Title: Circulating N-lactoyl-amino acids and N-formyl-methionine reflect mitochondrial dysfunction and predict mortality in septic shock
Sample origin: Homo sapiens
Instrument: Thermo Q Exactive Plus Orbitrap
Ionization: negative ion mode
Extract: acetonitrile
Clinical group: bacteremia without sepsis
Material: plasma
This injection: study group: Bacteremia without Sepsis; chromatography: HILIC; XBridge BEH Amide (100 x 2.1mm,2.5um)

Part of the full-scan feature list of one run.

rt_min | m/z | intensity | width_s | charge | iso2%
1.46 | 230.013 | 1.3e7 | 6 | 1 | 5
1.46 | 116.934 | 5.5e6 | 5 | 1 | -
1.46 | 224.062 | 4.1e6 | 5 | 2 | -
1.46 | 144.046 | 3.0e6 | 5 | 1 | -
1.46 | 147.947 | 2.1e6 | 5 | - | -
1.46 | 197.155 | 1.9e6 | 5 | 1 | -
1.46 | 215.838 | 1.8e6 | 4 | - | -
1.46 | 203.869 | 9.7e5 | 4 | - | -
1.46 | 149.945 | 9.6e5 | 5 | - | -
1.46 | 217.836 | 9.5e5 | 4 | - | -
1.46 | 205.867 | 8.8e5 | 4 | - | -
1.46 | 297.244 | 8.7e5 | 5 | 1 | -
1.46 | 103.957 | 8.5e5 | 5 | - | -
1.46 | 224.804 | 7.6e5 | 4 | - | -
1.46 | 223.798 | 7.0e5 | 4 | - | -
1.48 | 101.061 | 4.0e6 | 24 | 1 | -
1.48 | 155.874 | 2.1e6 | 5 | - | -
1.48 | 195.139 | 1.5e6 | 6 | 1 | -
1.48 | 157.872 | 9.9e5 | 4 | - | -
1.49 | 115.040 | 5.0e6 | 7 | 1 | -
1.49 | 171.139 | 5.0e6 | 6 | 1 | -
1.49 | 123.902 | 3.5e6 | 7 | - | -
1.49 | 181.992 | 3.4e6 | 8 | 1 | 5
1.49 | 167.108 | 1.8e6 | 11 | 1 | -
1.49 | 864.577 | 1.5e6 | 6 | 1 | -
1.49 | 130.931 | 1.5e6 | 8 | - | -
1.49 | 125.900 | 1.4e6 | 7 | - | -
1.49 | 868.608 | 1.2e6 | 7 | 1 | 22
1.49 | 866.591 | 8.7e5 | 6 | 1 | -
1.49 | 142.051 | 7.8e5 | 7 | - | -
1.49 | 421.224 | 7.2e5 | 6 | 1 | -
1.51 | 293.176 | 1.4e7 | 6 | 1 | 2
1.51 | 840.577 | 3.3e6 | 6 | 1 | -
1.51 | 183.139 | 3.2e6 | 6 | 1 | -
1.51 | 193.123 | 2.4e6 | 6 | 1 | -
1.51 | 137.024 | 1.1e6 | 7 | 1 | -
1.51 | 236.106 | 8.4e5 | 6 | 1 | -
1.51 | 157.087 | 7.6e5 | 7 | 1 | -
1.53 | 150.056 | 1.2e7 | 6 | 1 | -
1.53 | 283.109 | 2.5e6 | 8 | 1 | -
1.53 | 842.591 | 1.5e6 | 7 | 1 | -
1.53 | 748.529 | 1.5e6 | 5 | 1 | -
1.53 | 722.514 | 1.3e6 | 6 | 1 | 26
1.53 | 750.545 | 1.2e6 | 6 | 1 | 13
1.53 | 746.514 | 1.0e6 | 5 | 1 | -
1.55 | 816.577 | 5.4e6 | 6 | 1 | 27
1.55 | 157.123 | 5.0e6 | 4 | 1 | -
1.55 | 169.123 | 3.0e6 | 7 | 1 | -
1.55 | 762.509 | 1.3e6 | 5 | 1 | -
1.55 | 844.608 | 1.2e6 | 8 | 1 | 15
1.55 | 766.540 | 1.2e6 | 5 | 1 | -
1.55 | 738.509 | 1.1e6 | 5 | 1 | 29
1.55 | 799.562 | 7.9e5 | 7 | 1 | 26
1.55 | 764.523 | 7.2e5 | 5 | 1 | -
1.57 | 279.614 | 1.3e6 | 6 | 2 | -
1.59 | 148.041 | 1.4e6 | 6 | 1 | -
1.59 | 187.134 | 1.3e6 | 6 | 1 | -
1.59 | 213.150 | 7.9e5 | 6 | 1 | -
1.61 | 143.108 | 8.2e6 | 5 | 1 | -
1.61 | 165.092 | 6.1e6 | 5 | 1 | -
1.61 | 280.622 | 3.9e6 | 5 | 2 | -
1.61 | 185.118 | 2.3e6 | 5 | 1 | -
1.61 | 101.025 | 1.1e6 | 6 | - | -
1.61 | 163.040 | 1.0e6 | 5 | - | -
1.61 | 885.551 | 9.8e5 | 4 | 1 | 21
1.61 | 134.895 | 9.1e5 | 4 | - | -
1.61 | 107.051 | 8.3e5 | 6 | - | -
1.63 | 182.046 | 1.1e6 | 12 | 1 | -
1.67 | 129.056 | 1.1e8 | 13 | 1 | 1
1.71 | 582.379 | 9.0e6 | 5 | 1 | 6
1.71 | 602.347 | 3.3e6 | 6 | 1 | -
1.71 | 565.363 | 1.6e6 | 5 | 1 | -
1.71 | 604.362 | 7.3e5 | 6 | 1 | -
1.73 | 580.363 | 5.6e6 | 5 | 1 | -
1.73 | 254.623 | 1.7e6 | 5 | 2 | -
1.73 | 134.895 | 1.2e6 | 14 | - | -
1.73 | 563.347 | 9.1e5 | 5 | 1 | -
1.75 | 554.348 | 2.6e7 | 6 | 1 | 5
1.75 | 578.347 | 7.7e6 | 6 | 1 | -
1.75 | 537.332 | 3.9e6 | 6 | 1 | 5
1.75 | 87.009 | 2.7e6 | 5 | - | -
1.75 | 561.331 | 1.2e6 | 6 | 1 | -
1.75 | 524.279 | 1.1e6 | 6 | 1 | -
1.77 | 255.631 | 2.5e6 | 6 | 2 | -
1.77 | 500.279 | 1.8e6 | 6 | 1 | -
1.77 | 480.310 | 1.1e6 | 6 | 1 | 6
1.77 | 556.326 | 7.7e5 | 7 | - | -
1.79 | 478.295 | 7.8e5 | 6 | 1 | -
1.81 | 87.009 | 4.1e6 | 11 | 1 | 1
1.81 | 90.019 | 3.4e6 | 12 | - | -
1.81 | 179.058 | 2.6e6 | 13 | 1 | -
1.83 | 476.279 | 1.4e6 | 7 | 1 | -
1.83 | 114.020 | 1.0e6 | 11 | 1 | -
1.83 | 129.031 | 7.3e5 | 8 | 1 | -
1.89 | 116.043 | 8.7e5 | 6 | 1 | -
1.95 | 115.040 | 1.7e7 | 17 | 1 | 1
1.95 | 254.982 | 7.5e5 | 7 | 1 | 5
1.99 | 242.176 | 7.7e5 | 18 | 1 | -
2.03 | 165.056 | 7.9e5 | 19 | - | -
2.05 | 85.005 | 8.1e5 | 48 | - | -
2.09 | 80.917 | 1.3e7 | 8 | - | -
2.09 | 78.919 | 1.1e7 | 8 | - | -
2.13 | 178.844 | 2.7e6 | 14 | - | -
2.13 | 140.919 | 1.9e6 | 16 | 1 | 100
2.13 | 182.825 | 7.9e5 | 11 | - | -
2.15 | 180.842 | 2.7e6 | 14 | - | -
2.17 | 121.030 | 1.3e6 | 19 | 1 | -
2.19 | 80.917 | 1.3e7 | 10 | - | -
2.19 | 78.919 | 1.1e7 | 10 | - | -
2.19 | 72.993 | 9.4e5 | 14 | 1 | -
2.21 | 101.025 | 2.8e6 | 6 | 1 | -
2.29 | 537.331 | 1.3e6 | 25 | 1 | 5
2.29 | 134.895 | 7.3e5 | 7 | - | -
2.31 | 101.025 | 3.4e6 | 11 | - | -
2.31 | 107.051 | 1.6e6 | 16 | - | -
2.31 | 165.042 | 9.2e5 | 24 | - | -
2.33 | 131.071 | 2.5e6 | 20 | 1 | -
2.39 | 500.279 | 8.5e5 | 17 | 1 | -
2.43 | 83.025 | 9.2e5 | 34 | - | -
2.50 | 94.981 | 1.9e6 | 13 | - | -
2.50 | 476.279 | 8.2e5 | 21 | 1 | -
2.54 | 255.631 | 1.8e6 | 31 | 2 | -
2.56 | 90.019 | 1.7e6 | 4 | - | -
2.56 | 115.040 | 1.6e6 | 13 | 1 | -
2.58 | 94.981 | 3.3e6 | 8 | - | -
2.58 | 165.056 | 2.0e6 | 12 | 1 | -
2.58 | 172.958 | 1.8e6 | 10 | - | -
2.58 | 75.009 | 1.3e6 | 12 | 1 | -
2.58 | 119.017 | 1.0e6 | 10 | 1 | 3
2.58 | 155.002 | 1.0e6 | 105 | 1 | 4
2.58 | 288.620 | 8.9e5 | 12 | 2 | -
2.61 | 116.929 | 2.8e6 | 19 | - | -
2.61 | 448.307 | 1.4e6 | 15 | 1 | 5
2.61 | 103.004 | 8.9e5 | 14 | 1 | -
2.65 | 87.009 | 2.6e7 | 15 | 1 | 1
2.65 | 90.019 | 2.3e7 | 6 | 1 | 1
2.65 | 197.068 | 1.1e6 | 11 | 1 | -
2.69 | 213.017 | 8.7e5 | 15 | 1 | 36
2.80 | 293.055 | 8.3e5 | 12 | 1 | 33
2.84 | 117.056 | 1.3e7 | 23 | 1 | 1
2.88 | 87.009 | 1.5e7 | 10 | - | -
2.90 | 83.025 | 1.1e6 | 33 | - | -
2.93 | 85.005 | 8.4e5 | 27 | 1 | 12
2.99 | 129.019 | 2.0e6 | 8 | - | -
3.10 | 141.017 | 4.1e6 | 85 | 1 | 1
3.12 | 192.990 | 7.1e5 | 5 | - | -
3.14 | 306.058 | 7.4e5 | 7 | 1 | -
3.16 | 96.922 | 7.3e5 | 4 | - | -
3.18 | 92.928 | 1.1e7 | 5 | - | -
3.18 | 286.925 | 2.1e6 | 6 | 1 | 88
3.18 | 152.884 | 1.7e6 | 8 | - | -
3.18 | 150.887 | 1.7e6 | 8 | - | -
3.18 | 250.949 | 6.9e5 | 8 | 1 | 64
3.20 | 135.031 | 2.0e7 | 7 | 1 | -
3.20 | 243.062 | 8.1e6 | 8 | 1 | 1
3.20 | 171.008 | 2.7e6 | 6 | 1 | 38
3.20 | 96.922 | 1.2e6 | 14 | - | -
3.20 | 117.019 | 9.0e5 | 5 | - | -
3.22 | 279.039 | 8.9e7 | 7 | 1 | 32
3.22 | 92.928 | 1.0e7 | 9 | - | -
3.22 | 191.020 | 8.9e6 | 12 | 1 | 2
3.22 | 94.925 | 6.9e6 | 7 | - | -
3.22 | 129.019 | 6.7e6 | 11 | 1 | 1
3.22 | 134.895 | 4.1e6 | 14 | - | -
3.22 | 238.049 | 2.1e6 | 7 | 1 | 33
3.22 | 111.020 | 1.5e6 | 8 | 1 | -
3.22 | 96.970 | 1.3e6 | 11 | - | -
3.22 | 268.801 | 7.1e5 | 9 | - | -
3.22 | 294.994 | 7.0e5 | 8 | - | -
3.24 | 178.051 | 2.4e6 | 9 | 1 | -
3.24 | 162.843 | 1.7e6 | 13 | - | -
3.24 | 164.840 | 1.5e6 | 13 | - | -
3.24 | 89.025 | 1.3e6 | 13 | - | -
3.24 | 136.892 | 1.2e6 | 14 | - | -
3.24 | 221.030 | 8.3e5 | 11 | 1 | -
3.24 | 208.935 | 8.1e5 | 14 | - | -
3.26 | 112.052 | 2.1e7 | 9 | 1 | -
3.26 | 148.028 | 1.1e7 | 6 | 1 | 37
3.26 | 181.051 | 5.2e6 | 12 | 1 | -
3.26 | 263.064 | 9.2e5 | 11 | 1 | 32
3.26 | 239.093 | 7.8e5 | 11 | 1 | -
3.32 | 94.925 | 5.2e6 | 20 | - | -
3.32 | 85.005 | 9.0e5 | 29 | - | -
3.32 | 181.001 | 7.2e5 | 14 | 1 | -
3.34 | 92.928 | 7.0e6 | 8 | - | -
3.42 | 281.055 | 2.7e6 | 10 | 1 | 32
3.44 | 92.928 | 4.1e6 | 5 | - | -
3.48 | 89.025 | 1.4e6 | 9 | - | -
3.52 | 92.035 | 1.3e6 | 8 | - | -
3.59 | 75.009 | 1.4e6 | 8 | - | -
3.61 | 102.020 | 1.6e6 | 6 | - | -
3.65 | 263.628 | 1.3e6 | 5 | 2 | -
3.65 | 198.955 | 9.0e5 | 32 | - | -
3.65 | 528.264 | 7.9e5 | 5 | 1 | -
3.67 | 103.040 | 1.8e6 | 9 | - | -
3.67 | 106.059 | 9.3e5 | 7 | - | -
3.69 | 263.104 | 1.3e7 | 5 | 1 | 1
3.69 | 70.946 | 8.9e5 | 26 | - | -
3.69 | 72.943 | 8.8e5 | 26 | - | -
3.71 | 89.025 | 3.7e6 | 23 | 1 | -
